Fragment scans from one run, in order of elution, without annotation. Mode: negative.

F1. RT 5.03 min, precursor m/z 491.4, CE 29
strong (>30%): 251.1 277.1 473.3
medium (5-30%): 233.2 252.2 278.1 352.0 447.5 455.3 474.4

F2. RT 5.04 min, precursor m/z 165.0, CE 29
strong (>30%): 73.7 132.9 137.0 146.9 149.0 164.9
medium (5-30%): 74.8 92.8 121.0 136.0

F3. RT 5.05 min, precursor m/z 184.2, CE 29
strong (>30%): 88.9 164.8 165.9
medium (5-30%): 89.9 114.8 120.9 138.9 139.9 141.0 146.0

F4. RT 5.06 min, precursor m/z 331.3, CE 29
strong (>30%): 313.3
medium (5-30%): 314.3 331.3

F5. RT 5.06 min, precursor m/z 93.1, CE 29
strong (>30%): 92.7
weak (<5%): 61.9 72.0 73.7

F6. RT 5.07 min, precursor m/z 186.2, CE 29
strong (>30%): 123.9 124.8 146.9 148.0 166.9 167.9
medium (5-30%): 91.8 92.9 165.8 185.9

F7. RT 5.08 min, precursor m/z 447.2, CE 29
strong (>30%): 447.2
medium (5-30%): 148.8 347.1 417.1 418.3
weak (<5%): 158.8 178.9 241.0 267.1 432.3

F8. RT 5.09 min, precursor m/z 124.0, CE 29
strong (>30%): 61.8 79.8 123.8
medium (5-30%): 59.7 79.2 90.6 91.7 92.8 103.9 104.8

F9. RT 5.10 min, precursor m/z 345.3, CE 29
strong (>30%): 313.2 331.3
medium (5-30%): 314.3 332.4

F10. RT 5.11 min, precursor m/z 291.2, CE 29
strong (>30%): 184.9 273.2
medium (5-30%): 125.0 171.0 186.0 193.1 197.1 209.2 247.1 274.2

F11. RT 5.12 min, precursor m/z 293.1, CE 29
strong (>30%): 275.1
medium (5-30%): 171.0 184.9

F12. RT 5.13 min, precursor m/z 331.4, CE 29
strong (>30%): 313.3
medium (5-30%): 314.3 331.3

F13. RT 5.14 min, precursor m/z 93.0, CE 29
strong (>30%): 92.7
weak (<5%): 73.9

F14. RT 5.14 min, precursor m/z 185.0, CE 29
strong (>30%): 165.9 185.1
medium (5-30%): 88.8 89.8 91.8 92.9 123.8 146.0 146.9 167.0

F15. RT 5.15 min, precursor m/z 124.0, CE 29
strong (>30%): 61.8 79.6 123.8
medium (5-30%): 90.8 103.9 104.9
weak (<5%): 81.0 91.8 105.9

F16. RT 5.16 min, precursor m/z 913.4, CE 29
strong (>30%): 379.1 397.2 635.3 653.4 657.2 675.2
medium (5-30%): 277.2 287.1 305.2 415.3

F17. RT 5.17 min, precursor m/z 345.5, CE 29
strong (>30%): 313.3
medium (5-30%): 314.4 331.3 332.4

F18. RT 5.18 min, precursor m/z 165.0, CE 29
strong (>30%): 92.9 132.9 135.9 136.8 149.0 164.9
medium (5-30%): 73.8 101.8 120.8 147.0

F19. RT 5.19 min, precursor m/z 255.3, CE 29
strong (>30%): 211.1 237.2 255.2
medium (5-30%): 160.9 192.0 210.3 223.1 225.1 236.5 238.2

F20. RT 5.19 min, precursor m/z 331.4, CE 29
strong (>30%): 313.4
medium (5-30%): 314.3 331.3

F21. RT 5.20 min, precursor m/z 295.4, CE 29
strong (>30%): 171.0 277.2
medium (5-30%): 172.1 278.3

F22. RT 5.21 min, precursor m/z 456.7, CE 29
strong (>30%): 291.4 395.2 413.3 419.2 437.5
medium (5-30%): 309.2 313.3 383.6 396.0 410.1

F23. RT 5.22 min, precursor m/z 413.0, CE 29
strong (>30%): 279.0
medium (5-30%): 144.7 219.1 369.2
weak (<5%): 368.3 395.4

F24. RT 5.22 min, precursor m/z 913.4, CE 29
strong (>30%): 379.2 397.2 635.3 653.3 657.2 675.3
medium (5-30%): 255.2 277.1 415.3 869.0

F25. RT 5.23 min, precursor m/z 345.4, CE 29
strong (>30%): 313.3
medium (5-30%): 314.3 331.3 332.3

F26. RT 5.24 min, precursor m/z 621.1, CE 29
strong (>30%): 537.1
medium (5-30%): 551.2 561.0 579.1

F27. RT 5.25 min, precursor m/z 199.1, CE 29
strong (>30%): 199.1
weak (<5%): 180.9 182.1 183.0

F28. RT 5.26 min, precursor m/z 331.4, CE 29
strong (>30%): 313.3
medium (5-30%): 314.2 331.3

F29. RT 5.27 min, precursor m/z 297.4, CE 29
strong (>30%): 279.2 297.0
medium (5-30%): 155.0 157.1 171.1 182.9 183.9 196.9 197.9 280.2

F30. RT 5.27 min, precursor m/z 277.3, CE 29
strong (>30%): 233.2
medium (5-30%): 234.2

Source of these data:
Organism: Nicotiana tabacum
Strain: White Burley
Material: leaf
Method: LC-MS negative ion mode, Thermo LTQ
Data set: M-CMV infected Nicotiana tabacum
